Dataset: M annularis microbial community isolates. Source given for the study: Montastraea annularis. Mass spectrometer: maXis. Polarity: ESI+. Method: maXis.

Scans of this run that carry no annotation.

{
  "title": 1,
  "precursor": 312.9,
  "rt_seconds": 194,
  "peaks": [[294.9,100.0],[258.9,94.3],[312.9,61.1],[276.9,56.0],[308.9,46.3],[296.9,42.8],[269.4,40.0],[281.9,37.7],[259.5,37.1],[310.9,35.4],[267.9,34.9],[286.9,30.9],[184.6,30.3],[271.1,29.7],[300.4,29.7],[242.9,29.2],[260.0,28.0],[297.5,28.0],[158.9,27.4],[256.4,27.4],[273.4,27.4],[177.2,26.9],[178.0,26.9],[241.9,26.9],[250.9,26.9],[185.0,26.3],[223.9,26.3],[232.9,26.3]]
}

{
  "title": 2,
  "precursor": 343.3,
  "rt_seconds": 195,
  "peaks": [[240.2,100.0],[241.2,22.1],[275.9,12.7],[296.9,11.5],[297.5,11.0],[255.1,10.6],[128.1,10.2],[279.9,10.0],[311.2,10.0],[211.1,9.8],[304.0,9.8],[330.4,9.6],[333.9,9.6],[219.2,9.4],[280.9,9.4],[303.1,9.4],[341.2,9.4],[214.3,9.2],[329.9,9.2],[343.3,9.2],[313.4,9.0],[239.8,8.8],[281.4,8.8],[329.6,8.8],[304.9,8.6],[261.9,8.2],[331.1,8.2],[261.4,8.0]]
}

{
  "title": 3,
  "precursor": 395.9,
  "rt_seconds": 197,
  "peaks": [[339.1,100.0],[378.9,74.6],[354.9,72.7],[173.0,62.7],[329.4,57.3],[393.2,57.3],[372.9,55.5],[395.9,55.5],[350.2,53.6],[357.1,50.9],[371.9,50.9],[388.1,50.0],[347.9,49.1],[377.9,49.1],[182.9,47.3],[232.9,47.3],[232.9,47.3],[346.9,46.4],[348.1,46.4],[374.1,46.4],[353.0,44.6],[250.9,43.6],[338.9,43.6],[347.1,43.6],[386.4,43.6],[276.9,41.8],[377.6,41.8],[300.0,40.9]]
}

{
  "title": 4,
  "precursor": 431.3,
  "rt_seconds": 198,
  "peaks": [[431.3,100.0],[367.4,9.4],[429.3,9.0],[262.6,8.8],[314.1,8.8],[192.3,8.3],[329.9,8.3],[403.3,8.2],[412.2,8.2],[397.6,8.0],[308.8,7.9],[373.0,7.9],[374.0,7.9],[352.4,7.7],[380.6,7.7],[295.1,7.6],[350.9,7.6],[363.7,7.2],[413.3,7.2],[362.9,7.1],[380.8,7.1],[191.1,6.9],[345.5,6.9],[386.2,6.9],[401.9,6.9],[269.0,6.8],[396.5,6.8],[277.9,6.6]]
}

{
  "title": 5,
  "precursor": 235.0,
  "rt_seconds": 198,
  "peaks": [[235.0,100.0],[224.1,90.3],[178.0,67.7],[202.0,51.6],[217.9,49.2],[219.0,48.4],[150.9,47.6],[216.9,47.6],[200.9,46.8],[182.9,46.0],[185.1,46.0],[190.9,46.0],[221.9,46.0],[223.9,44.4],[216.2,42.7],[233.4,42.7],[198.9,41.9],[209.1,41.9],[215.1,41.1],[232.9,40.3],[136.9,38.7],[186.9,38.7],[233.1,38.7],[233.0,36.3],[147.4,35.5],[173.9,35.5],[230.2,35.5],[195.0,34.7]]
}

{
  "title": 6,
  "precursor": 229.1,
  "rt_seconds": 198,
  "peaks": [[229.1,100.0],[210.0,32.6],[164.9,30.7],[155.9,27.9],[201.1,26.5],[208.0,26.0],[183.0,23.7],[191.9,23.3],[158.0,22.8],[187.6,21.9],[183.1,21.4],[203.3,21.4],[194.9,20.9],[196.0,20.9],[211.4,20.0],[212.5,20.0],[140.0,19.5],[200.9,19.5],[207.6,19.1],[165.0,18.6],[185.0,18.6],[227.1,17.7],[168.8,16.7],[177.0,16.7],[203.0,16.7],[193.0,14.9],[219.9,14.9],[156.1,14.4]]
}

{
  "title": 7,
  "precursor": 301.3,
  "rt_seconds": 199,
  "peaks": [[240.2,100.0],[301.3,51.8],[267.0,22.1],[241.2,17.8],[276.9,15.8],[212.9,15.6],[301.3,14.6],[207.1,12.2],[233.1,12.0],[160.3,11.8],[231.9,11.8],[197.6,11.3],[278.9,11.3],[98.1,11.1],[232.9,10.9],[194.9,10.5],[196.9,10.5],[250.5,10.5],[263.4,10.3],[194.9,10.1],[270.8,10.1],[267.9,9.9],[174.7,9.4],[226.9,9.4],[282.9,9.4],[291.9,9.2],[193.0,9.0],[269.9,9.0]]
}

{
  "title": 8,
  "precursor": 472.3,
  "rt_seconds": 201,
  "peaks": [[472.3,100.0],[382.2,25.3],[412.9,25.0],[387.9,23.0],[428.8,21.6],[305.9,21.3],[388.9,20.9],[430.9,20.9],[420.8,20.3],[373.3,19.6],[384.9,16.2],[334.1,15.9],[425.8,15.9],[472.4,15.2],[408.2,14.9],[436.4,14.9],[299.7,14.5],[358.8,14.5],[398.8,13.9],[415.0,13.5],[447.0,13.2],[415.8,12.5],[443.9,12.5],[455.3,12.5],[329.1,12.2],[398.9,12.2],[212.0,11.8],[367.9,11.8]]
}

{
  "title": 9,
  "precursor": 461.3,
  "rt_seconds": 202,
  "peaks": [[203.1,100.0],[115.1,61.2],[97.7,43.4],[107.1,37.5],[125.9,36.8],[331.2,36.2],[345.8,36.2],[313.2,35.5],[157.1,34.9],[399.6,33.5],[428.3,33.5],[117.1,31.6],[316.8,31.6],[416.1,31.6],[159.1,29.6],[301.2,29.6],[247.1,29.0],[284.0,29.0],[400.9,29.0],[333.2,28.3],[125.1,27.0],[217.1,27.0],[348.0,27.0],[390.8,27.0],[200.1,26.3],[296.2,26.3],[364.3,26.3],[388.8,26.3]]
}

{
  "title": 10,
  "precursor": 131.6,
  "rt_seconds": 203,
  "peaks": [[108.0,100.0],[125.0,95.2],[106.5,80.7],[107.9,80.7],[116.0,67.7],[130.0,67.7],[107.0,66.1],[116.9,66.1],[104.4,53.2],[118.8,17.7],[113.9,9.7]]
}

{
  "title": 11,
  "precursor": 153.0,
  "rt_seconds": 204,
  "peaks": [[132.6,100.0],[134.9,90.9],[103.5,83.3],[120.0,78.8],[127.0,66.7],[142.5,65.2],[119.5,63.7],[139.0,60.6],[116.9,59.1],[153.0,57.6],[111.0,54.6],[138.1,34.9],[134.6,31.8],[125.8,18.2]]
}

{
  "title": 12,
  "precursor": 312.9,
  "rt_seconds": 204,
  "peaks": [[253.6,100.0],[294.9,92.5],[312.9,61.5],[254.1,55.6],[276.9,49.7],[290.9,39.6],[291.9,35.3],[182.6,33.2],[270.9,32.6],[262.6,32.1],[292.4,32.1],[236.9,30.5],[292.6,30.5],[264.9,30.0],[269.1,29.4],[232.2,27.8],[284.9,27.8],[131.6,27.3],[235.6,27.3],[135.0,26.7],[203.6,26.7],[291.0,26.7],[305.1,26.7],[133.1,26.2],[140.4,26.2],[271.9,25.7],[300.8,25.7],[185.0,25.1]]
}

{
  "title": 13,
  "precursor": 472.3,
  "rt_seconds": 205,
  "peaks": [[472.3,100.0],[472.4,18.6],[397.3,12.0],[430.9,10.7],[454.3,9.3],[110.0,9.2],[345.3,8.3],[470.1,8.1],[290.9,7.6],[378.9,7.3],[339.4,7.2],[396.5,7.1],[446.9,6.9],[428.3,6.8],[328.6,6.6],[423.8,6.5],[450.1,6.4],[133.0,6.2],[314.8,6.1],[351.5,6.1],[429.3,6.1],[435.3,6.1],[413.9,5.9],[416.9,5.8],[428.8,5.8],[469.8,5.6],[290.9,5.5],[313.6,5.5]]
}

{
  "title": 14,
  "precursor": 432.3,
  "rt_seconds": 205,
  "peaks": [[414.3,100.0],[352.4,61.7],[207.4,55.7],[399.9,55.7],[373.6,53.0],[380.9,52.2],[321.2,48.7],[155.1,47.8],[247.2,45.2],[350.4,45.2],[301.8,43.5],[363.1,43.5],[415.8,43.5],[328.4,42.6],[272.9,41.7],[414.9,40.9],[203.2,40.0],[307.8,40.0],[333.1,40.0],[383.9,40.0],[314.1,38.3],[342.9,38.3],[416.9,38.3],[333.1,37.4],[337.0,36.5],[376.9,36.5],[412.2,36.5],[199.1,35.6]]
}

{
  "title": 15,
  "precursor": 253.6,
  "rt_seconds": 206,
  "peaks": [[235.0,100.0],[216.9,31.6],[198.9,28.5],[241.9,17.5],[244.6,17.0],[253.6,14.6],[235.6,13.5],[248.9,13.1],[176.9,12.7],[231.1,12.5],[237.0,12.5],[242.9,12.5],[252.1,12.5],[213.1,11.7],[247.1,11.7],[111.9,11.5],[203.9,11.5],[212.9,11.5],[135.1,11.3],[183.5,11.3],[238.9,11.3],[118.6,10.7],[143.5,10.7],[212.4,10.7],[236.8,10.5],[244.6,10.5],[194.9,10.3],[200.7,10.3]]
}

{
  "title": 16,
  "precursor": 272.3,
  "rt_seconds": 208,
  "peaks": [[272.3,100.0],[214.9,30.9],[198.9,26.1],[271.9,18.8],[235.0,18.5],[221.9,18.2],[209.6,17.8],[269.9,16.9],[258.9,16.6],[235.0,15.6],[149.1,15.3],[246.4,15.0],[216.9,14.6],[243.4,14.3],[174.1,14.0],[242.4,14.0],[215.4,13.7],[232.9,13.7],[246.1,13.7],[250.9,13.7],[251.9,13.7],[171.0,13.4],[176.9,13.4],[219.9,13.4],[233.1,13.4],[253.0,13.4],[164.0,12.7],[240.1,12.7]]
}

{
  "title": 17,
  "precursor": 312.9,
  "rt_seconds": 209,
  "peaks": [[276.9,100.0],[294.9,60.6],[312.9,60.2],[258.9,38.0],[259.9,29.9],[253.6,27.6],[281.9,27.6],[261.4,26.7],[276.9,26.2],[291.9,26.2],[239.6,25.3],[277.9,25.3],[201.9,24.9],[221.9,24.9],[260.1,24.9],[262.4,24.9],[265.1,24.9],[298.2,24.0],[299.9,23.1],[244.0,22.2],[301.9,22.2],[223.1,21.7],[233.4,21.3],[275.9,20.8],[242.9,20.4],[243.9,20.4],[313.0,19.9],[258.9,19.5]]
}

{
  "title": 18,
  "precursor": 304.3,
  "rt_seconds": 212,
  "peaks": [[304.3,100.0],[263.9,28.6],[278.4,23.8],[221.9,22.7],[234.9,22.3],[300.4,22.3],[299.9,22.0],[251.9,20.9],[254.3,20.9],[293.9,20.5],[257.4,20.1],[271.9,20.1],[298.9,20.1],[208.2,19.8],[243.4,19.8],[252.9,19.8],[286.3,19.8],[285.4,19.0],[137.1,18.7],[220.5,18.7],[277.4,18.3],[277.6,18.3],[246.1,17.9],[137.7,17.6],[254.9,17.6],[269.7,17.6],[290.9,17.2],[256.1,16.8]]
}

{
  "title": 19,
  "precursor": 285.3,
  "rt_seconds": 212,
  "peaks": [[270.9,100.0],[235.0,64.4],[244.9,59.6],[229.0,58.6],[282.9,58.6],[230.9,57.7],[243.4,55.8],[256.2,55.8],[235.9,53.9],[261.9,53.9],[262.4,52.9],[253.4,51.9],[254.1,50.0],[282.0,50.0],[226.1,49.0],[226.9,48.1],[261.0,48.1],[144.1,46.1],[243.9,46.1],[167.1,44.2],[279.9,44.2],[200.9,43.3],[242.1,43.3],[234.9,42.3],[235.9,42.3],[264.9,42.3],[198.9,41.4],[205.9,41.4]]
}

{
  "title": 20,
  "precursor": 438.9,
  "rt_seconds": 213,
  "peaks": [[414.9,100.0],[396.9,96.8],[368.9,69.9],[433.9,63.4],[208.9,55.9],[359.9,54.8],[387.1,53.8],[263.2,52.7],[343.9,52.7],[423.2,52.7],[301.7,51.6],[432.9,51.6],[357.8,49.5],[253.9,48.4],[378.9,48.4],[387.9,48.4],[337.2,46.2],[135.0,44.1],[176.1,44.1],[296.8,44.1],[398.9,44.1],[406.2,44.1],[439.2,44.1],[167.1,43.0],[342.8,43.0],[360.9,43.0],[379.9,43.0],[380.9,41.9]]
}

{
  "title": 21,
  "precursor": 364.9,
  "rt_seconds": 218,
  "peaks": [[300.9,100.0],[329.9,75.8],[358.2,53.0],[183.5,48.5],[347.5,48.5],[308.9,46.2],[341.4,44.7],[346.9,43.9],[311.9,43.2],[188.9,41.7],[328.9,41.7],[250.9,38.6],[330.4,37.9],[277.1,36.4],[280.9,36.4],[147.0,34.8],[304.4,34.8],[340.9,34.8],[302.5,34.1],[288.9,31.8],[339.0,31.8],[213.9,31.1],[301.5,31.1],[330.9,30.3],[272.9,29.5],[282.9,29.5],[282.9,29.5],[344.2,29.5]]
}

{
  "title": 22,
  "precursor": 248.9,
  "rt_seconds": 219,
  "peaks": [[164.9,100.0],[183.9,62.8],[179.4,61.9],[184.1,57.1],[155.9,54.3],[122.4,53.3],[220.9,52.4],[196.9,51.4],[242.9,50.5],[182.9,48.6],[217.4,44.8],[218.6,44.8],[171.0,43.8],[248.9,43.8],[109.6,42.8],[208.9,42.8],[209.4,41.9],[249.1,41.9],[167.0,40.9],[214.9,40.9],[208.9,40.0],[240.4,39.0],[160.9,37.1],[232.4,36.2],[230.9,35.2],[215.0,33.3],[194.9,32.4],[212.9,32.4]]
}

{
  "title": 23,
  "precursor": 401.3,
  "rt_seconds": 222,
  "peaks": [[401.3,100.0],[116.1,24.0],[357.9,18.9],[285.9,16.9],[330.4,16.9],[268.9,16.6],[324.9,16.0],[363.8,16.0],[385.9,15.7],[365.3,15.1],[336.8,14.5],[278.9,14.2],[303.9,14.2],[339.9,14.2],[342.9,14.2],[359.9,14.2],[158.1,13.6],[251.9,13.6],[231.0,13.3],[289.3,13.3],[361.8,13.3],[314.9,13.0],[340.9,13.0],[352.3,12.7],[383.3,12.7],[384.3,12.7],[267.2,12.4],[356.9,12.4]]
}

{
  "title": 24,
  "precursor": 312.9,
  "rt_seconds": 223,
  "peaks": [[294.9,100.0],[258.9,88.1],[276.9,62.9],[302.1,47.4],[297.9,44.4],[206.9,41.5],[291.4,40.0],[215.9,39.3],[203.9,38.5],[235.9,37.8],[273.9,34.8],[184.7,34.1],[216.9,34.1],[290.9,34.1],[226.9,33.3],[237.9,32.6],[260.9,32.6],[313.2,32.6],[254.9,31.9],[285.8,31.9],[138.9,31.1],[243.9,31.1],[287.9,31.1],[277.9,30.4],[222.9,29.6],[272.4,29.6],[230.9,28.9],[277.2,28.9]]
}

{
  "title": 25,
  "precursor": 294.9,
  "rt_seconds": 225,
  "peaks": [[214.9,100.0],[232.9,57.9],[233.1,51.1],[260.4,43.6],[186.9,42.1],[250.9,39.8],[233.9,38.4],[269.4,38.4],[176.9,37.6],[254.9,37.6],[272.4,37.6],[295.2,36.1],[280.9,35.3],[278.9,34.6],[209.9,33.8],[273.9,33.8],[113.6,33.1],[234.0,33.1],[276.9,33.1],[230.9,32.3],[140.9,31.6],[269.0,31.6],[292.9,31.6],[259.9,30.8],[248.9,30.1],[269.9,30.1],[283.6,30.1],[246.2,29.3]]
}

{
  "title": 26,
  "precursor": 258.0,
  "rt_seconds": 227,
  "peaks": [[234.9,100.0],[214.9,65.2],[258.0,60.0],[216.9,52.9],[253.0,45.7],[232.9,40.0],[250.9,37.6],[134.0,36.2],[198.9,35.7],[248.9,34.3],[183.9,32.4],[213.9,28.6],[168.2,28.1],[209.9,27.1],[113.2,25.7],[206.9,25.2],[207.4,25.2],[152.3,24.8],[256.3,24.8],[195.9,24.3],[203.9,24.3],[242.9,23.8],[125.0,23.3],[194.9,23.3],[219.9,23.3],[165.4,22.9],[204.1,22.4],[144.0,21.9]]
}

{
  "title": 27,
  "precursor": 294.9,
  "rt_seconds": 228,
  "peaks": [[232.9,100.0],[294.9,59.4],[199.6,56.2],[292.4,55.5],[184.9,54.7],[230.9,51.6],[253.4,46.1],[258.9,43.0],[251.9,42.2],[223.9,41.4],[276.9,41.4],[277.9,41.4],[260.9,40.6],[235.9,39.1],[293.1,39.1],[212.9,38.3],[264.2,38.3],[295.2,38.3],[279.4,37.5],[204.9,36.7],[239.1,36.7],[158.9,35.2],[250.4,35.2],[261.9,34.4],[278.9,33.6],[214.9,32.8],[186.9,32.0],[171.0,31.2]]
}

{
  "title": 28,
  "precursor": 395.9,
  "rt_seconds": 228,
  "peaks": [[336.9,100.0],[322.9,71.7],[354.9,68.5],[344.9,59.8],[349.4,59.8],[356.9,59.8],[333.9,57.6],[357.9,55.4],[300.4,54.3],[380.3,54.3],[356.9,52.2],[226.1,51.1],[272.9,51.1],[341.8,51.1],[303.0,47.8],[318.9,46.7],[362.5,46.7],[379.4,46.7],[308.9,45.7],[338.9,45.7],[383.0,45.7],[357.0,43.5],[331.2,41.3],[346.9,41.3],[378.9,41.3],[331.7,40.2],[372.9,40.2],[379.9,40.2]]
}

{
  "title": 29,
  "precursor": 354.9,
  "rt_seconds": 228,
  "peaks": [[212.9,100.0],[248.2,64.9],[263.5,63.8],[261.9,56.4],[312.9,55.3],[335.9,55.3],[340.9,55.3],[284.9,52.1],[298.9,52.1],[326.9,52.1],[258.9,50.0],[246.4,48.9],[299.9,48.9],[320.9,47.9],[338.9,47.9],[339.9,47.9],[116.2,46.8],[258.9,46.8],[272.9,46.8],[288.9,46.8],[323.9,46.8],[297.9,45.8],[335.2,44.7],[338.9,44.7],[194.9,43.6],[195.4,43.6],[268.8,43.6],[309.9,43.6]]
}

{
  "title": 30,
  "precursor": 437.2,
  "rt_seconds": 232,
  "peaks": [[437.2,100.0],[414.9,34.4],[360.9,22.3],[396.9,20.9],[412.9,20.5],[320.9,20.1],[378.9,20.1],[363.0,19.8],[262.9,19.4],[368.9,19.4],[385.8,19.4],[401.2,19.4],[212.9,19.0],[349.3,18.3],[378.9,18.3],[256.9,17.9],[403.7,17.9],[436.9,17.9],[285.6,17.6],[297.9,16.5],[167.9,16.1],[359.9,16.1],[303.1,15.4],[335.2,15.4],[427.9,15.4],[171.0,14.6],[372.8,14.6],[399.9,14.6]]
}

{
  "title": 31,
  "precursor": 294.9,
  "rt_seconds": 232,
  "peaks": [[214.9,100.0],[242.9,69.0],[293.2,67.2],[232.9,60.2],[269.9,57.5],[102.3,55.8],[279.3,49.6],[231.9,48.7],[262.9,48.7],[217.4,47.8],[217.9,47.8],[271.0,47.8],[253.9,46.9],[102.0,46.0],[284.4,46.0],[243.9,45.1],[294.9,43.4],[186.9,41.6],[217.0,41.6],[258.0,38.9],[263.2,38.9],[194.9,38.1],[158.9,37.2],[230.9,37.2],[272.9,37.2],[258.9,36.3],[269.5,35.4],[263.1,34.5]]
}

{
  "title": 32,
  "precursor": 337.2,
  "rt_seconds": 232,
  "peaks": [[294.9,100.0],[276.9,80.9],[337.2,62.9],[314.9,49.7],[322.9,43.7],[272.9,41.3],[261.9,38.9],[297.6,37.7],[295.9,36.5],[310.9,34.1],[286.9,33.5],[295.9,33.5],[331.9,32.9],[168.1,32.3],[256.5,31.1],[306.6,30.5],[337.1,29.9],[269.9,29.3],[313.2,28.7],[317.2,28.7],[259.9,27.5],[312.9,27.0],[274.9,26.3],[301.9,26.3],[286.4,25.8],[331.1,25.8],[320.2,25.1],[335.2,24.0]]
}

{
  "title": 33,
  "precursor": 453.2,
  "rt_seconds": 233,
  "peaks": [[453.2,100.0],[414.9,29.0],[303.8,26.3],[426.9,21.4],[428.8,21.4],[406.9,21.0],[312.9,19.8],[396.8,19.5],[453.3,19.5],[430.3,19.1],[326.8,18.7],[367.9,17.9],[303.9,17.6],[217.2,17.2],[401.9,17.2],[437.9,17.2],[320.9,16.8],[392.8,16.8],[416.9,16.8],[432.9,16.4],[435.2,16.0],[318.9,15.6],[350.9,15.6],[380.4,15.3],[394.8,15.3],[341.2,14.9],[107.4,14.5],[339.8,14.5]]
}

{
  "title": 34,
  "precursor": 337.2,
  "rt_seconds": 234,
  "peaks": [[258.9,100.0],[337.2,85.8],[317.9,80.0],[312.9,75.8],[276.9,70.8],[278.9,69.2],[294.9,65.0],[299.9,64.2],[314.9,50.8],[273.9,50.0],[285.6,47.5],[290.9,47.5],[306.9,47.5],[298.9,46.7],[300.9,46.7],[140.0,43.3],[276.4,42.5],[285.4,42.5],[337.2,42.5],[321.2,41.7],[304.1,40.0],[316.6,39.2],[178.9,37.5],[249.9,37.5],[311.9,37.5],[313.9,37.5],[297.9,36.7],[314.9,36.7]]
}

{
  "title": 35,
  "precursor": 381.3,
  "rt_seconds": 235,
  "peaks": [[381.3,100.0],[350.9,88.2],[381.0,55.5],[218.0,51.8],[292.9,50.9],[341.2,47.3],[359.9,46.4],[266.0,44.6],[335.5,44.6],[338.9,42.7],[272.9,40.9],[314.0,40.0],[356.9,39.1],[211.1,38.2],[295.2,38.2],[318.9,38.2],[162.9,37.3],[336.9,37.3],[340.9,37.3],[358.9,37.3],[197.1,36.4],[251.1,36.4],[331.2,36.4],[271.7,35.4],[318.0,34.5],[328.9,34.5],[212.9,32.7],[126.0,30.9]]
}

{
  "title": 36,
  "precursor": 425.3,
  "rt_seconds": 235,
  "peaks": [[215.1,100.0],[425.3,89.9],[344.1,43.8],[400.6,37.6],[399.5,34.3],[380.1,33.7],[311.9,33.2],[321.9,30.9],[352.9,30.3],[393.8,29.2],[400.5,29.2],[315.3,28.7],[406.8,27.5],[419.4,27.5],[330.5,27.0],[423.2,27.0],[118.1,26.4],[354.8,25.9],[368.5,25.9],[378.0,25.3],[402.9,25.3],[191.0,24.7],[226.1,24.7],[295.8,24.7],[366.8,24.7],[117.1,23.6],[399.4,23.6],[282.9,23.0]]
}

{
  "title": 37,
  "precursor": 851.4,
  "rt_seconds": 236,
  "peaks": [[437.2,100.0],[438.2,46.6],[439.2,16.6],[779.7,6.5],[745.2,6.1],[199.1,5.8],[675.1,5.4],[424.9,5.3],[525.7,5.2],[437.3,5.1],[396.0,4.8],[422.0,4.7],[440.2,4.5],[651.7,4.5],[460.1,4.4],[791.8,4.4],[434.4,4.1],[436.7,3.9],[438.4,3.9],[742.6,3.9],[375.4,3.8],[705.2,3.8],[671.6,3.6],[795.1,3.6],[276.2,3.5],[406.8,3.5],[548.8,3.5],[790.7,3.5]]
}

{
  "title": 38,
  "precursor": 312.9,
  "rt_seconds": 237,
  "peaks": [[276.9,100.0],[294.9,77.8],[258.9,36.2],[312.9,31.7],[231.9,29.9],[302.4,29.4],[306.9,29.0],[292.4,27.1],[299.9,26.2],[292.9,25.8],[216.9,25.3],[260.9,25.3],[290.4,24.0],[273.4,23.5],[242.9,23.1],[120.1,22.6],[204.9,22.2],[300.4,22.2],[214.9,21.7],[296.9,21.7],[146.0,21.3],[206.9,21.3],[269.9,21.3],[246.9,20.8],[251.9,20.8],[281.9,20.8],[291.6,20.8],[297.9,20.8]]
}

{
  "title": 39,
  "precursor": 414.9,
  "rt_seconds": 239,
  "peaks": [[370.9,100.0],[368.9,57.3],[366.9,55.7],[413.3,53.2],[357.6,49.2],[194.9,45.2],[357.4,42.7],[196.8,41.9],[356.9,41.1],[302.8,40.3],[355.9,39.5],[153.6,36.3],[413.2,35.5],[294.8,34.7],[374.9,34.7],[385.2,34.7],[336.9,33.9],[119.1,33.1],[377.8,33.1],[382.7,33.1],[410.1,33.1],[341.2,32.3],[412.4,32.3],[279.9,31.4],[390.9,31.4],[314.9,30.6],[327.9,30.6],[378.4,30.6]]
}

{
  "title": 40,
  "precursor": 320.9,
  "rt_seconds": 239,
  "peaks": [[299.9,100.0],[270.9,68.2],[319.2,67.3],[224.0,65.4],[223.9,56.1],[288.9,56.1],[300.9,55.1],[301.9,51.4],[233.4,50.5],[273.4,50.5],[270.9,49.5],[216.4,46.7],[254.9,44.8],[302.4,44.8],[295.0,43.9],[190.9,43.0],[199.0,43.0],[269.9,43.0],[290.9,43.0],[214.9,42.1],[232.0,42.1],[305.9,42.1],[291.4,41.1],[319.0,41.1],[265.4,40.2],[298.9,40.2],[288.9,39.3],[295.9,39.3]]
}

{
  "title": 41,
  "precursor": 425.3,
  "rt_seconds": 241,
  "peaks": [[425.3,100.0],[139.3,61.5],[244.9,58.6],[331.2,58.6],[275.9,53.9],[395.3,51.9],[398.2,51.9],[328.4,51.0],[379.7,51.0],[293.9,50.0],[355.9,48.1],[356.8,48.1],[328.3,47.1],[329.4,47.1],[376.5,47.1],[367.3,45.2],[245.2,43.3],[364.9,43.3],[391.0,43.3],[269.9,41.4],[363.8,41.4],[380.3,41.4],[313.2,40.4],[179.7,39.4],[324.8,39.4],[348.9,38.5],[250.9,37.5],[359.2,37.5]]
}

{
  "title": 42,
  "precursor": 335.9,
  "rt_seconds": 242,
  "peaks": [[294.9,100.0],[299.9,51.8],[319.9,43.0],[291.4,31.4],[246.9,30.8],[272.9,30.8],[322.8,29.7],[265.9,29.1],[111.2,28.5],[289.9,28.5],[134.9,27.9],[298.9,27.9],[336.1,27.9],[269.9,26.2],[272.9,25.6],[295.9,25.6],[335.9,25.6],[314.9,24.4],[325.3,24.4],[309.9,23.8],[312.9,23.8],[278.8,23.3],[317.9,23.3],[291.9,22.7],[313.9,22.7],[300.9,22.1],[206.5,21.5],[240.9,21.5]]
}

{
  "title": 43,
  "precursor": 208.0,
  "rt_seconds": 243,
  "peaks": [[185.0,100.0],[157.0,65.3],[175.0,42.1],[167.0,41.6],[137.0,31.6],[176.0,31.6],[193.5,31.6],[168.6,30.5],[139.0,28.4],[187.2,28.4],[179.1,27.4],[121.0,26.8],[144.0,26.8],[193.9,25.8],[193.0,25.3],[158.0,24.7],[168.9,24.2],[194.9,24.2],[208.0,24.2],[115.4,23.7],[191.9,23.7],[131.0,23.2],[200.9,23.2],[175.2,22.1],[126.0,21.6],[136.9,21.6],[186.0,20.0],[151.4,19.5]]
}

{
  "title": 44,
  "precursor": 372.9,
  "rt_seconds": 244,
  "peaks": [[354.9,100.0],[160.4,61.0],[372.9,58.5],[309.9,56.8],[360.9,50.0],[339.9,49.1],[336.9,45.8],[350.9,44.9],[329.9,42.4],[312.9,39.0],[328.9,38.1],[349.9,36.5],[290.9,35.6],[302.9,35.6],[303.9,35.6],[334.9,35.6],[355.8,35.6],[341.5,34.7],[261.9,33.9],[312.0,33.9],[242.9,33.1],[103.1,32.2],[283.3,31.3],[353.0,31.3],[260.9,30.5],[318.9,28.8],[353.8,28.8],[356.4,28.8]]
}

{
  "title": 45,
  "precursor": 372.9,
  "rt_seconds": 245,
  "peaks": [[354.9,100.0],[350.9,54.3],[372.9,37.1],[171.4,36.6],[355.9,36.6],[150.2,36.0],[281.9,34.9],[307.9,34.3],[343.7,33.2],[306.9,31.4],[217.0,29.7],[311.4,29.7],[325.2,29.7],[357.9,29.7],[238.6,29.2],[349.5,29.2],[276.9,28.6],[321.9,28.6],[327.9,28.6],[328.2,28.6],[338.9,28.6],[244.9,27.4],[287.9,26.9],[324.2,26.9],[338.0,26.9],[316.9,26.3],[365.4,26.3],[352.9,25.7]]
}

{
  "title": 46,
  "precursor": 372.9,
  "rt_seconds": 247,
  "peaks": [[372.9,100.0],[290.9,98.1],[318.9,68.5],[354.9,62.1],[290.4,56.5],[358.6,55.6],[239.9,54.6],[320.2,54.6],[359.1,53.7],[156.1,50.0],[243.9,50.0],[354.4,50.0],[337.5,48.1],[321.4,47.2],[344.9,45.4],[304.9,44.4],[331.0,44.4],[335.2,44.4],[357.9,44.4],[230.9,43.5],[298.1,42.6],[371.0,42.6],[241.2,39.8],[350.9,39.8],[248.8,38.9],[355.9,38.9],[228.9,38.0],[276.9,38.0]]
}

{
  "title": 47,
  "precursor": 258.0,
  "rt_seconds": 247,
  "peaks": [[235.0,100.0],[216.9,54.5],[253.0,50.0],[232.9,46.3],[230.9,37.4],[236.9,37.0],[217.9,29.3],[158.9,27.6],[125.0,27.2],[177.7,24.8],[192.0,23.6],[212.9,23.2],[216.8,23.2],[198.9,21.9],[207.1,21.5],[134.0,20.7],[254.0,20.7],[237.0,20.3],[231.0,19.1],[244.0,19.1],[122.3,18.7],[127.6,18.3],[134.1,18.3],[217.1,18.3],[214.9,17.9],[240.0,17.5],[213.7,17.1],[143.0,16.7]]
}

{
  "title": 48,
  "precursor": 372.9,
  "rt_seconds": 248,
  "peaks": [[354.9,100.0],[356.9,29.2],[323.5,24.4],[337.9,23.7],[318.2,23.0],[343.9,22.6],[280.9,21.9],[338.9,21.1],[136.9,20.7],[338.4,19.3],[354.4,19.3],[317.9,18.5],[333.4,18.2],[334.9,18.2],[316.8,17.8],[321.9,17.8],[333.9,17.4],[330.9,17.0],[372.9,17.0],[341.4,16.7],[371.2,16.7],[336.9,16.3],[344.9,16.3],[159.9,15.9],[297.1,15.9],[320.9,15.9],[339.9,15.9],[320.4,15.2]]
}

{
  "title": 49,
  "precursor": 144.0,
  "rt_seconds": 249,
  "peaks": [[122.0,100.0],[100.1,56.2],[104.0,43.8],[125.0,43.8],[125.0,42.8],[132.0,37.5],[124.8,34.8]]
}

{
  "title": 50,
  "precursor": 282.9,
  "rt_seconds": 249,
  "peaks": [[260.9,100.0],[269.9,95.3],[251.9,71.8],[261.4,57.1],[177.2,36.5],[258.9,36.5],[200.9,34.7],[227.9,32.3],[259.9,32.3],[267.9,32.3],[261.9,31.8],[238.1,31.2],[275.9,30.0],[223.2,29.4],[203.0,28.8],[212.9,28.8],[234.9,28.8],[239.9,28.2],[264.9,28.2],[173.9,27.6],[212.4,27.6],[198.9,26.5],[230.4,26.5],[245.9,26.5],[250.9,26.5],[254.9,26.5],[259.6,25.9],[194.9,25.3]]
}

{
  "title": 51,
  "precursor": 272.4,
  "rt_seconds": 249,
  "peaks": [[234.9,100.0],[253.0,43.4],[173.9,34.9],[254.2,33.9],[200.4,33.3],[228.7,32.3],[230.9,32.3],[209.1,31.7],[191.9,30.2],[255.1,30.2],[250.9,29.6],[216.9,29.1],[231.9,29.1],[236.9,29.1],[222.9,28.6],[238.7,28.6],[258.0,28.6],[269.9,28.6],[257.9,28.1],[239.9,27.0],[181.0,26.5],[182.9,26.5],[225.6,25.9],[220.4,24.3],[180.9,23.8],[229.1,23.8],[252.9,23.8],[170.9,23.3]]
}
